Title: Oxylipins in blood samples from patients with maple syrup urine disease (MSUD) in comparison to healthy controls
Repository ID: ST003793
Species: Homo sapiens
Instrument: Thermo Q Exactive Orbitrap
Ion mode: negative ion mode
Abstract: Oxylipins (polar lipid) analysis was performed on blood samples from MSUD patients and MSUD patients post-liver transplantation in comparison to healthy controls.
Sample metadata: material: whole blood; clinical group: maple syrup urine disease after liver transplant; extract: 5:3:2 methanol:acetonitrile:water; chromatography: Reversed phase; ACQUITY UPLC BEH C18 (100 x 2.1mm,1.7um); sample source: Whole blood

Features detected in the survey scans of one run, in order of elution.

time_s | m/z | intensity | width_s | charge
43 | 373.209 | 2.1e5 | 2 | -
43 | 225.986 | 1.9e5 | 3 | -
43 | 303.050 | 1.8e5 | 5 | -
43 | 181.000 | 1.8e5 | 2 | -
43 | 157.036 | 3.9e5 | 6 | -
43 | 173.008 | 2.6e5 | 3 | -
43 | 188.985 | 2.0e5 | 3 | -
43 | 380.009 | 1.5e5 | 1 | -
43 | 217.021 | 1.4e5 | 3 | -
43 | 395.096 | 4.5e5 | 4 | -
43 | 362.898 | 3.8e5 | 5 | -
43 | 305.045 | 3.3e5 | 3 | -
43 | 151.025 | 2.8e5 | 5 | -
43 | 326.109 | 2.2e5 | 3 | -
43 | 429.058 | 2.1e5 | 4 | -
43 | 212.002 | 2.1e5 | 4 | -
43 | 185.021 | 2.0e5 | 4 | -
43 | 347.102 | 1.7e5 | 4 | -
43 | 304.071 | 1.7e5 | 3 | -
43 | 149.044 | 5.1e5 | 7 | -
43 | 228.860 | 3.1e5 | 8 | -
43 | 182.861 | 1.9e5 | 1 | -
43 | 212.886 | 1.7e5 | 4 | -
43 | 478.931 | 1.6e5 | 3 | -
43 | 507.081 | 1.5e5 | 3 | -
43 | 210.848 | 1.5e5 | 5 | -
43 | 281.054 | 1.3e5 | 3 | -
44 | 162.838 | 5.1e5 | 5 | -
44 | 161.986 | 4.7e5 | 4 | -
44 | 180.859 | 4.6e5 | 5 | -
44 | 117.927 | 3.7e5 | 6 | -
44 | 105.018 | 3.1e5 | 5 | -
44 | 177.859 | 2.7e5 | 5 | -
44 | 174.860 | 2.7e5 | 5 | -
44 | 140.011 | 2.6e5 | 10 | -
44 | 230.857 | 2.3e5 | 7 | -
44 | 169.024 | 2.2e5 | 4 | -
44 | 212.849 | 2.1e5 | 4 | -
44 | 138.889 | 2.1e5 | 3 | -
44 | 475.886 | 2.0e5 | 4 | -
44 | 209.849 | 1.8e5 | 4 | -
44 | 304.079 | 1.5e5 | 6 | -
44 | 477.883 | 1.4e5 | 3 | -
44 | 228.946 | 1.2e5 | 4 | -
44 | 244.920 | 1.2e5 | 5 | -
44 | 651.099 | 1.1e5 | 2 | -
44 | 258.038 | 1.1e5 | 4 | -
44 | 123.055 | 9.6e4 | 5 | -
44 | 170.832 | 9.5e4 | 5 | -
44 | 203.067 | 4.4e5 | 11 | -
44 | 272.089 | 2.9e5 | 10 | -
44 | 464.973 | 2.6e5 | 4 | -
44 | 178.858 | 2.6e5 | 5 | -
44 | 246.832 | 2.5e5 | 7 | -
44 | 347.084 | 2.5e5 | 4 | -
44 | 119.898 | 2.3e5 | 3 | -
44 | 312.094 | 2.0e5 | 4 | -
44 | 308.081 | 1.8e5 | 5 | -
44 | 388.995 | 1.5e5 | 3 | -
44 | 350.966 | 1.1e5 | 2 | -
44 | 493.857 | 1.1e5 | 2 | -
44 | 322.762 | 9.9e4 | 2 | -
44 | 236.077 | 2.2e5 | 7 | -
44 | 193.034 | 1.6e5 | 5 | -
44 | 182.856 | 1.5e5 | 4 | -
44 | 143.010 | 1.4e5 | 4 | -
44 | 154.916 | 1.2e5 | 5 | -
44 | 421.986 | 1.1e5 | 2 | -
44 | 171.077 | 9.8e4 | 4 | -
45 | 244.835 | 3.1e5 | 7 | -
45 | 453.905 | 2.4e5 | 5 | -
45 | 368.009 | 2.4e5 | 7 | -
45 | 326.065 | 2.4e5 | 6 | -
45 | 176.858 | 1.9e5 | 5 | -
45 | 466.999 | 1.9e5 | 5 | -
45 | 216.070 | 1.8e5 | 5 | -
45 | 376.841 | 1.8e5 | 5 | -
45 | 491.860 | 1.7e5 | 3 | -
45 | 496.903 | 1.7e5 | 5 | -
45 | 259.940 | 1.2e5 | 3 | -
45 | 454.054 | 1.2e5 | 2 | -
45 | 348.998 | 4.1e5 | 6 | -
45 | 401.953 | 3.5e5 | 10 | -
45 | 151.889 | 2.9e5 | 4 | -
45 | 527.103 | 2.9e5 | 4 | -
45 | 455.901 | 2.2e5 | 5 | -
45 | 148.863 | 1.7e5 | 5 | -
45 | 450.878 | 1.6e5 | 4 | -
45 | 131.070 | 1.1e5 | 2 | -
45 | 324.890 | 1.1e5 | 4 | -
45 | 232.082 | 1.0e5 | 4 | -
45 | 659.085 | 9.8e4 | 3 | -
45 | 384.959 | 8.2e4 | 4 | -
45 | 417.928 | 4.6e5 | 5 | 1
45 | 621.130 | 2.4e5 | 4 | -
45 | 112.039 | 1.9e5 | 5 | -
45 | 661.114 | 1.6e5 | 3 | -
45 | 472.054 | 1.5e5 | 4 | -
45 | 112.050 | 1.0e5 | 6 | -
46 | 300.005 | 4.2e5 | 6 | -
